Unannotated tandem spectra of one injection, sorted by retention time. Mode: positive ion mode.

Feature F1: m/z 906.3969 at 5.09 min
115.0852, int 174
129.0997, int 198
169.1315, int 162
173.1263, int 151
183.1497, int 461
198.1227, int 220
199.1416, int 136
205.1159, int 117
211.1444, int 445
217.1336, int 114
226.1196, int 1000
226.1574, int 175
227.1574, int 117
233.1258, int 138
245.1246, int 172
252.1057, int 203
282.1786, int 127
295.1808, int 148
309.1520, int 134
322.1827, int 118
323.1675, int 298
327.1656, int 123
354.1847, int 122
405.2382, int 118
408.2309, int 144
436.2600, int 232
453.2421, int 231
465.2074, int 124
493.2700, int 158
511.2773, int 147
522.2962, int 122
598.3047, int 145
648.4493, int 173
784.4510, int 132
790.4145, int 121
812.4337, int 113

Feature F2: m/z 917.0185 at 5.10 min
110.0713, int 125
120.0792, int 160
169.1334, int 119
183.1491, int 578
197.1300, int 152
198.1232, int 282
205.1166, int 135
211.1445, int 486
217.1338, int 257
226.1181, int 1000
226.1535, int 175
309.1549, int 117
323.1719, int 354
327.1693, int 118
339.2137, int 165
354.1770, int 417
408.2633, int 138
436.2532, int 180
440.2526, int 117
448.2260, int 122
453.2435, int 222
470.2354, int 123
507.2268, int 190
511.2839, int 212
584.3357, int 152
598.3050, int 145
624.3674, int 207
626.3826, int 146
640.3732, int 186
640.8754, int 166
663.4235, int 128
697.3688, int 160
753.4384, int 220
762.4255, int 117
862.4828, int 156
873.5526, int 130

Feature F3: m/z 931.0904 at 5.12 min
86.0961, int 349
101.0697, int 149
129.1035, int 145
136.0736, int 208
169.1345, int 175
183.1463, int 359
198.1251, int 329
209.0904, int 112
211.1467, int 410
212.1370, int 222
217.1356, int 117
226.1178, int 1000
226.1509, int 199
228.1302, int 136
252.1071, int 125
282.1727, int 127
323.1665, int 145
325.2173, int 122
327.1637, int 144
339.2047, int 256
340.1570, int 191
340.1968, int 125
408.2564, int 117
422.2459, int 150
436.2560, int 198
453.2482, int 197
470.2509, int 132
500.2837, int 110
511.2852, int 175
572.8118, int 112
598.3046, int 155
604.3359, int 108
624.3763, int 114
625.3791, int 142
667.3820, int 124
716.3517, int 112

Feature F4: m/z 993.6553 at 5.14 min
110.0723, int 122
115.0878, int 108
136.0741, int 172
169.1336, int 128
183.1478, int 514
184.1521, int 113
197.1281, int 143
199.1063, int 124
211.1443, int 564
226.1193, int 1000
227.1227, int 119
228.1297, int 184
239.1172, int 137
252.1118, int 106
309.1557, int 200
310.2073, int 117
318.1488, int 139
323.1684, int 205
325.1891, int 104
339.2055, int 131
340.1556, int 141
354.1763, int 258
436.2560, int 229
452.2788, int 107
453.2483, int 109
460.2155, int 115
473.2410, int 118
485.2399, int 108
511.2848, int 137
565.3145, int 109
578.3169, int 113
598.3127, int 112
599.3204, int 147
624.3644, int 220
889.5269, int 114
922.4801, int 108

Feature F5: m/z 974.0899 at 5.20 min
101.0688, int 224
155.1171, int 183
169.1324, int 207
183.1487, int 621
197.1277, int 412
198.1225, int 204
203.1215, int 436
211.1456, int 477
226.1190, int 1000
226.1550, int 228
230.1100, int 163
233.1237, int 164
242.1501, int 186
245.1305, int 187
257.1274, int 266
282.1827, int 134
298.1772, int 179
323.1723, int 502
324.2278, int 164
327.1684, int 227
328.1643, int 182
354.1766, int 251
408.2594, int 138
436.2495, int 397
438.3119, int 155
453.2409, int 189
484.2477, int 130
507.2193, int 196
511.2848, int 202
535.3525, int 133
577.3053, int 152
624.3687, int 211
625.3696, int 143
836.5233, int 168
862.4758, int 134
946.5115, int 146

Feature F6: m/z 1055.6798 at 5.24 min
101.0725, int 239
129.1027, int 169
155.1130, int 115
169.1360, int 164
183.1507, int 376
197.1277, int 184
198.1243, int 251
203.1206, int 453
205.1178, int 175
211.1435, int 529
226.1174, int 1000
227.1140, int 157
233.1282, int 143
243.1466, int 136
245.1286, int 115
298.1786, int 180
310.2139, int 129
323.1711, int 287
325.1889, int 114
339.1973, int 161
354.1791, int 212
388.1580, int 128
410.2358, int 214
436.2565, int 369
437.2560, int 154
453.2400, int 172
481.3095, int 147
507.2216, int 132
598.3032, int 135
622.3843, int 149
624.3738, int 271
662.4136, int 119
697.3694, int 120
721.4187, int 147
946.5370, int 147
947.5454, int 130

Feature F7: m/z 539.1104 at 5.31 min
168.9730, int 41
178.8958, int 39
185.0462, int 40
195.0201, int 37
204.8815, int 37
248.9625, int 42
258.9850, int 45
272.0280, int 42
277.9308, int 41
297.2504, int 38
299.0884, int 41
319.8607, int 54
334.9911, int 49
343.0993, int 35
348.0768, int 45
355.0872, int 48
359.1575, int 38
366.0872, int 37
381.0897, int 38
406.8434, int 53
411.3766, int 37
421.0953, int 51
422.0923, int 36
450.0867, int 133
452.0715, int 40
452.0991, int 44
455.1578, int 39
466.0832, int 37
471.1925, int 43
480.0985, int 113
481.0944, int 90
482.1113, int 72
511.1179, int 38
537.0885, int 92
537.2792, int 40
539.1119, int 1000

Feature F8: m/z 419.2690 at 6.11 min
122.0943, int 33
136.0097, int 32
165.0906, int 34
205.0327, int 33
211.1024, int 79
213.1089, int 35
229.1104, int 147
247.1230, int 744
248.1201, int 80
249.1169, int 33
265.1310, int 1000
266.1370, int 114
283.1415, int 174

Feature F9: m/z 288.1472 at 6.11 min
91.0588, int 43
98.9888, int 55
121.1040, int 50
132.9581, int 51
133.0371, int 44
135.0320, int 66
137.0380, int 51
150.9729, int 48
159.0353, int 43
206.1156, int 54
211.0990, int 209
214.9416, int 44
215.1398, int 42
217.0777, int 42
229.1091, int 336
230.1195, int 41
231.0938, int 45
242.2511, int 64
247.1219, int 503
248.1256, int 224
257.0415, int 48
265.1293, int 1000
265.2027, int 59
266.1387, int 81
267.1439, int 50
283.1369, int 95

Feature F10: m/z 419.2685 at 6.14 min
105.0655, int 59
118.9917, int 69
133.0615, int 50
149.0629, int 90
158.0144, int 56
182.9983, int 49
190.9580, int 51
211.0993, int 129
212.1183, int 63
215.0288, int 87
222.9325, int 52
229.0886, int 70
229.1132, int 191
247.1219, int 500
248.1360, int 74
249.1141, int 48
249.1537, int 58
265.1316, int 1000
266.1410, int 144
272.9762, int 71
277.0588, int 68
283.1489, int 247
313.9850, int 58
322.8757, int 46
333.1577, int 52
389.0852, int 48
401.2619, int 91
417.2457, int 47

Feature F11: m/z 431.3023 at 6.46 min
81.0716, int 45
85.1148, int 35
95.0864, int 116
97.1009, int 37
112.0270, int 188
130.9991, int 287
149.0116, int 503
166.0882, int 39
167.0222, int 689
183.1154, int 36
183.1749, int 232
185.0357, int 69
203.1106, int 431
209.9798, int 39
223.0489, int 667
225.0476, int 38
239.1326, int 137
240.1321, int 44
241.0612, int 45
257.1434, int 118
257.2052, int 113
275.1519, int 1000
276.1564, int 129
286.1939, int 37
293.1636, int 324
294.1951, int 279
294.6963, int 70
295.1931, int 46
303.1992, int 37
331.1832, int 522
332.1883, int 54
344.1214, int 37
349.1897, int 720
349.2408, int 65
350.1945, int 235
405.2196, int 39

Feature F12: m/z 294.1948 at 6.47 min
83.0874, int 90
95.0826, int 57
97.0994, int 52
98.9719, int 50
112.0272, int 69
119.0004, int 56
121.0910, int 50
128.0644, int 49
131.0001, int 636
134.9970, int 68
149.0107, int 373
151.0114, int 57
153.0024, int 70
163.1082, int 47
167.0231, int 817
168.0242, int 69
171.0177, int 83
174.9301, int 57
182.9275, int 57
183.1734, int 49
185.0066, int 52
185.0296, int 47
191.0194, int 48
196.0902, int 52
213.1255, int 53
223.0489, int 190
224.0566, int 58
239.1346, int 263
240.1310, int 65
241.1411, int 85
257.1436, int 372
257.2107, int 157
275.1532, int 1000
276.1573, int 210
277.1501, int 71
279.1491, int 55

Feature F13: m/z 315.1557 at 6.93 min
95.0869, int 65
105.0340, int 53
110.9724, int 43
116.9838, int 52
131.0007, int 84
134.9876, int 49
143.0015, int 42
149.0588, int 202
152.0182, int 40
156.9753, int 53
163.0175, int 40
164.9899, int 54
187.0551, int 48
201.0337, int 88
203.1369, int 48
204.0801, int 46
205.0694, int 54
219.1768, int 49
229.0467, int 44
239.1335, int 281
241.1188, int 57
251.0700, int 81
253.0523, int 43
255.1018, int 66
255.2282, int 93
257.1413, int 321
258.1526, int 43
270.0857, int 50
271.0947, int 50
275.1534, int 1000
276.1574, int 165
277.1837, int 58
287.1972, int 54
293.1632, int 556
294.1609, int 99
301.1905, int 57

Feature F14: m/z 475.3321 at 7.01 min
96.9944, int 35
199.8739, int 37
215.0237, int 33
217.1107, int 40
239.1330, int 87
240.1354, int 50
245.0716, int 39
257.1401, int 247
274.0123, int 38
275.1523, int 1000
275.2044, int 43
276.1589, int 202
293.1649, int 240
295.1625, int 41
311.1696, int 88
345.0808, int 36
351.9429, int 45
435.1374, int 43
456.5591, int 39

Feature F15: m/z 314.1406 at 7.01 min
105.0346, int 75
106.0374, int 50
111.9711, int 61
116.9704, int 59
145.0946, int 53
149.0577, int 229
178.9857, int 62
205.0642, int 65
207.0818, int 79
239.1340, int 266
243.0676, int 50
253.0926, int 73
255.2273, int 98
257.1395, int 445
258.9260, int 48
271.0956, int 56
275.1515, int 1000
276.1511, int 100
278.1934, int 51
291.1208, int 80
293.1589, int 258
294.1671, int 198
308.1408, int 49
311.1771, int 48

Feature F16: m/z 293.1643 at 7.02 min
84.9610, int 108
98.9750, int 58
107.0724, int 33
111.9700, int 41
115.0543, int 39
115.9659, int 40
123.0122, int 53
170.0466, int 37
175.0588, int 41
193.0080, int 32
193.0715, int 34
199.0369, int 46
201.0061, int 38
224.0848, int 38
239.1301, int 143
252.1184, int 32
257.1410, int 392
257.2084, int 37
258.1468, int 62
267.0047, int 34
271.1009, int 36
275.0027, int 37
275.1523, int 1000
275.2727, int 45
276.1621, int 139
293.1628, int 399

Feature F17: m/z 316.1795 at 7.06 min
105.0321, int 152
113.9759, int 68
126.9865, int 47
135.1015, int 51
137.1342, int 50
145.0004, int 91
146.9908, int 60
149.0600, int 257
162.9714, int 51
168.9821, int 58
176.9779, int 56
178.9951, int 58
185.0136, int 53
188.0232, int 52
191.0015, int 57
198.1286, int 59
205.0224, int 47
208.0788, int 53
217.0582, int 48
239.1339, int 101
249.0810, int 52
251.1127, int 65
257.1457, int 405
258.1520, int 97
259.1487, int 63
264.8703, int 49
269.0807, int 94
273.1186, int 85
275.1531, int 1000
276.1537, int 114
276.1906, int 46
287.0939, int 49
292.3321, int 47
293.1611, int 490
294.1671, int 63
300.9801, int 50

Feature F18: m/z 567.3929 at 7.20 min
112.9910, int 35
117.9731, int 34
123.1241, int 30
146.9986, int 31
189.0089, int 36
265.1442, int 59
267.1607, int 60
283.1590, int 251
284.1606, int 47
285.1745, int 275
285.2410, int 39
299.1247, int 32
301.1683, int 453
302.1701, int 152
303.1842, int 1000
304.1853, int 197
305.1795, int 49
311.1822, int 31
321.1968, int 167
322.1999, int 74
341.2037, int 138
359.2147, int 77
377.2195, int 40
535.3287, int 37
567.3902, int 177

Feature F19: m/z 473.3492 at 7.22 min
112.0280, int 131
112.9934, int 32
121.0351, int 65
131.0015, int 139
149.0125, int 310
167.0217, int 363
185.0347, int 38
189.1153, int 39
209.0377, int 34
211.2025, int 65
212.2104, int 32
217.1262, int 361
223.0493, int 728
224.0500, int 62
226.1298, int 68
241.0591, int 31
267.1655, int 168
268.1652, int 32
285.1720, int 236
285.2473, int 86
286.1836, int 59
303.1838, int 1000
304.1871, int 153
305.1801, int 32
321.1964, int 259
322.2262, int 314
322.7308, int 50
359.2122, int 394
360.2155, int 78
377.1662, int 34
377.2224, int 476
378.2246, int 95

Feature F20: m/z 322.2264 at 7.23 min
84.9611, int 31
89.0559, int 38
96.0881, int 37
98.0738, int 41
100.9891, int 51
109.1003, int 94
112.9915, int 66
116.9626, int 32
119.0007, int 42
121.0351, int 44
124.0481, int 33
131.0005, int 180
134.9988, int 33
149.0114, int 287
153.0091, int 42
163.0429, int 33
167.0222, int 367
185.0341, int 106
202.1014, int 34
211.2052, int 39
223.0489, int 452
229.2107, int 50
267.1668, int 241
267.2347, int 31
268.1682, int 83
285.1757, int 268
285.2474, int 97
286.1765, int 66
303.1846, int 1000
304.1888, int 279
305.1935, int 81
307.1803, int 62

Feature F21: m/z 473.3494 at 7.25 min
109.1008, int 62
111.1206, int 41
112.0277, int 379
112.9909, int 81
121.0366, int 46
131.0008, int 452
137.1360, int 46
149.0118, int 299
167.0211, int 316
171.0141, int 57
193.1926, int 62
208.1281, int 43
211.2149, int 43
217.1274, int 458
223.0499, int 793
226.1347, int 95
267.1652, int 167
285.1722, int 302
285.2406, int 88
286.1756, int 76
286.2483, int 75
303.1849, int 1000
304.1885, int 185
321.1970, int 145
322.2267, int 644
322.7305, int 157
325.1942, int 47
330.2060, int 42
331.2362, int 64
359.2122, int 746
360.2155, int 128
361.2175, int 46
377.2204, int 470
378.2319, int 87
379.2268, int 41
473.3504, int 120

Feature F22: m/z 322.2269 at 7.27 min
90.0175, int 73
95.0868, int 107
112.0294, int 127
112.9929, int 97
113.9784, int 67
126.1404, int 68
131.0016, int 239
132.9556, int 39
145.9756, int 43
149.0109, int 396
161.0918, int 50
167.0213, int 320
178.9804, int 52
209.0835, int 65
209.8726, int 43
212.2076, int 44
218.1252, int 39
223.0507, int 223
237.1194, int 50
239.1186, int 61
267.1610, int 173
268.1793, int 40
279.1028, int 75
281.1281, int 38
283.1598, int 80
285.1739, int 475
285.2443, int 189
286.1785, int 77
286.2377, int 38
292.7604, int 51
299.1251, int 39
303.1119, int 39
303.1848, int 1000
304.1892, int 154

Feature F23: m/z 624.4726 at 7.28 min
217.1269, int 39
303.1838, int 36
322.2274, int 110
322.7261, int 51
325.2349, int 1000
326.2370, int 58
359.2165, int 32
455.9837, int 31
475.9953, int 36
477.9907, int 56
540.0051, int 151
558.0144, int 50
622.0292, int 969

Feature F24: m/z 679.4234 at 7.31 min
149.0142, int 51
167.0203, int 33
184.0721, int 190
267.1593, int 178
285.1721, int 276
303.1852, int 1000
304.1888, int 182
321.1925, int 147
322.2094, int 49
325.2364, int 34
329.2153, int 39
339.1970, int 37
341.2043, int 151
342.1985, int 43
354.1883, int 33
354.7175, int 32
359.2088, int 409
359.2538, int 44
360.2173, int 81
375.2488, int 312
375.3069, int 39
376.2596, int 60
377.1695, int 67
377.2162, int 80
377.2522, int 35
378.2266, int 34
381.2743, int 35
395.1800, int 36
425.2905, int 36
433.2479, int 69
460.7824, int 34
551.3993, int 41
569.4072, int 113
570.4059, int 57
587.4050, int 62
643.4478, int 51

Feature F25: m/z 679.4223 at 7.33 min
100.9897, int 40
137.0116, int 47
143.0687, int 39
149.0106, int 48
184.0757, int 269
186.9488, int 41
197.0106, int 41
261.2162, int 39
265.2678, int 51
267.1595, int 98
285.1765, int 405
303.1869, int 1000
304.1889, int 208
315.1728, int 39
321.1939, int 88
322.2040, int 66
325.2425, int 43
326.2404, int 64
329.2013, int 54
341.1952, int 120
342.2083, int 62
351.2603, int 61
359.2130, int 540
360.2107, int 90
375.2515, int 131
376.2531, int 48
377.2169, int 66
385.4114, int 45
395.1871, int 70
433.2515, int 63
569.4109, int 153
570.4169, int 168
587.4212, int 77
631.0455, int 46
643.4535, int 43
644.4636, int 44

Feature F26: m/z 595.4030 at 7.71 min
317.1801, int 727
318.1804, int 146
335.1906, int 1000
336.1937, int 198

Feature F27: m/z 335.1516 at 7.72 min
105.0358, int 210
128.9876, int 125
131.0032, int 217
132.9978, int 233
140.9844, int 450
142.9964, int 122
149.0111, int 170
153.0281, int 112
155.0014, int 175
157.0136, int 296
161.0084, int 142
164.9983, int 174
166.9966, int 168
168.0122, int 151
169.9732, int 110
174.9884, int 336
175.0253, int 184
175.9955, int 109
177.0199, int 148
187.0001, int 175
189.0027, int 449
191.0333, int 159
201.0061, int 155
203.0227, int 184
203.0571, int 117
205.0612, int 139
207.0104, int 170
225.0425, int 156
227.0569, int 114
239.0538, int 114
278.0954, int 115
317.1795, int 1000
318.1813, int 296
319.1697, int 110
331.1356, int 108
333.1525, int 356

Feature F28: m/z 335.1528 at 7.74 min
103.0544, int 165
126.9865, int 189
128.9865, int 442
137.9659, int 220
140.9831, int 641
146.1076, int 202
148.9894, int 385
149.0174, int 234
152.9938, int 199
153.9910, int 457
155.0222, int 183
155.9859, int 183
156.9824, int 303
157.0163, int 167
157.0772, int 163
165.0047, int 202
166.9992, int 452
169.9888, int 192
174.9880, int 234
184.9867, int 194
187.0097, int 223
189.0061, int 750
190.0024, int 165
191.0076, int 508
197.0108, int 221
198.0182, int 180
200.9738, int 232
203.0441, int 329
217.0755, int 252
255.0764, int 234
277.0987, int 255
303.1815, int 173
311.1718, int 194
317.1774, int 1000
318.1828, int 236
333.1520, int 168

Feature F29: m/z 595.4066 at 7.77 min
301.2040, int 61
302.2043, int 36
317.1782, int 812
318.1833, int 94
335.1901, int 1000
336.1938, int 264
337.2008, int 39
353.2029, int 72
354.2030, int 34

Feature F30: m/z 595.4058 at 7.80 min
197.2072, int 36
217.0755, int 31
221.0155, int 30
281.9764, int 34
301.1993, int 32
303.1541, int 31
317.1807, int 648
318.1795, int 208
319.2648, int 36
335.1906, int 1000
336.1946, int 246
337.1837, int 77
367.2160, int 32

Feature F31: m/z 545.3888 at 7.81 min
172.9539, int 39
182.9972, int 31
184.0719, int 69
209.0883, int 35
245.1005, int 35
250.1483, int 41
305.1644, int 33
317.1812, int 748
318.1830, int 107
319.1825, int 31
335.1914, int 1000
336.1952, int 168
337.1959, int 34
442.1464, int 37

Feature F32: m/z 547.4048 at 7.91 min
293.1797, int 357
294.1897, int 36
311.1899, int 1000
312.1951, int 184
329.2003, int 930
330.2025, int 132
331.2086, int 50

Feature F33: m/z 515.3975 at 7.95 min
85.1009, int 39
112.0295, int 93
121.0342, int 100
131.0006, int 201
149.0126, int 301
150.0110, int 41
167.0218, int 354
183.1094, int 47
185.0311, int 65
201.1878, int 42
203.1234, int 51
222.1369, int 39
223.0478, int 1000
224.0568, int 51
231.1443, int 760
232.1465, int 54
235.7838, int 51
239.2385, int 118
240.1469, int 105
240.2432, int 53
241.0648, int 71
295.1990, int 249
313.2056, int 539
313.2702, int 134
314.2110, int 92
331.2154, int 928
332.2191, int 123
349.2231, int 172
350.2587, int 952
350.7591, int 289
351.2631, int 159
357.2392, int 45
387.2416, int 531
388.2413, int 156
405.2511, int 256
406.2551, int 81

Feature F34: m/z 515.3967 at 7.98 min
83.0965, int 58
85.1020, int 47
113.0357, int 69
121.0346, int 57
131.0007, int 246
149.0127, int 90
151.1504, int 47
167.0220, int 104
212.1302, int 50
223.0509, int 537
231.1432, int 360
232.1491, int 89
240.1234, int 63
240.1491, int 98
243.0142, int 49
262.1689, int 76
295.1941, int 204
313.2052, int 333
313.2818, int 75
314.2731, int 53
331.2162, int 806
332.2201, int 169
335.2112, int 47
345.1663, int 50
349.2234, int 127
350.2571, int 1000
350.7664, int 236
351.2534, int 87
369.2401, int 60
387.2430, int 607
388.2455, int 48
405.2560, int 255
406.2525, int 82
423.2595, int 62
461.2772, int 48
513.3180, int 49

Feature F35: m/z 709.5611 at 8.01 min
184.0769, int 34
353.2671, int 1000
354.2705, int 230
379.2823, int 859
380.2878, int 222
381.2913, int 41

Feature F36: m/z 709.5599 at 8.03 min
353.2659, int 1000
354.2704, int 189
379.2830, int 809
380.2835, int 209

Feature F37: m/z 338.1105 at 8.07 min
112.9890, int 110
116.9828, int 198
130.9994, int 173
140.9834, int 343
142.9799, int 136
149.0063, int 143
153.9921, int 108
155.0007, int 138
156.9798, int 207
157.0157, int 224
159.0079, int 141
161.0062, int 251
163.0300, int 168
165.0162, int 138
167.0034, int 171
167.0366, int 246
169.0109, int 162
170.9957, int 471
174.9929, int 414
176.9896, int 160
183.0273, int 119
185.0125, int 357
187.0001, int 177
189.0064, int 1000
191.0006, int 327
191.0345, int 143
199.0280, int 193
201.0117, int 147
203.0232, int 173
205.0158, int 230
211.0253, int 155
212.0281, int 134
215.0203, int 117
221.0839, int 112
225.0421, int 272
319.1965, int 309

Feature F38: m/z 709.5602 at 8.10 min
353.2675, int 431
354.2696, int 84
379.2825, int 1000
380.2863, int 225

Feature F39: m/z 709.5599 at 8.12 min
353.2674, int 401
354.2704, int 62
379.2832, int 1000
380.2856, int 198

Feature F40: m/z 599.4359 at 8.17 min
319.1957, int 215
321.2266, int 43
337.2059, int 1000
338.2098, int 223
339.2245, int 30
355.2173, int 225

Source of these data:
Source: Homo sapiens
Acquired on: maXis
Clinical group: healthy
Extract: methanol-water (4:1)
Method: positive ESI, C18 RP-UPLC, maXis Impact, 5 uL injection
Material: breast milk
Keywords: breast milk, GNPS, SEED CMI
